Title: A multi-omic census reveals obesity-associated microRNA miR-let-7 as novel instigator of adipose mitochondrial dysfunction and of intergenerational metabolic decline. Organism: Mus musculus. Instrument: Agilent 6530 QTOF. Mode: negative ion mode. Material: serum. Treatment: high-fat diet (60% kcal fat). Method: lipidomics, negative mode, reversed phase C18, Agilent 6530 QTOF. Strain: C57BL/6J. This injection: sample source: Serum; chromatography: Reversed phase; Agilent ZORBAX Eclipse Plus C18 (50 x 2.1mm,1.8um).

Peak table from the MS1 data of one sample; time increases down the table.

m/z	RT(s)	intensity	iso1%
234.978	153	1.3e3	-
482.152	153	1.1e3	-
197.964	154	2.3e3	-
253.031	154	1.3e3	-
300.008	154	1.2e3	-
541.324	154	1.2e3	-
283.037	155	1.3e3	-
347.150	155	1.1e3	-
397.228	156	2.2e3	-
337.226	156	2.2e3	-
633.035	156	1.2e3	-
448.176	156	1.2e3	-
541.316	156	1.2e3	-
467.314	157	2.7e3	31
197.052	157	1.4e3	-
300.010	157	1.2e3	-
209.006	157	1.1e3	-
101.004	157	1.9e3	-
381.232	158	1.4e3	-
325.186	158	1.3e3	-
323.221	158	2.8e3	24
121.033	158	1.5e3	-
405.225	158	1.3e3	-
378.098	158	1.1e3	-
422.145	159	1.9e3	-
703.005	159	1.4e3	-
171.098	159	1.3e3	-
403.125	160	1.2e3	-
353.203	160	2.9e3	25
155.006	160	1.5e3	-
138.025	160	1.5e3	-
216.937	160	1.4e3	-
381.233	160	1.3e3	-
171.137	160	1.3e3	-
283.038	160	1.3e3	-
448.182	160	1.2e3	-
221.012	160	1.1e3	-
337.226	161	2.1e3	-
269.247	161	1.5e3	-
218.933	161	1.2e3	-
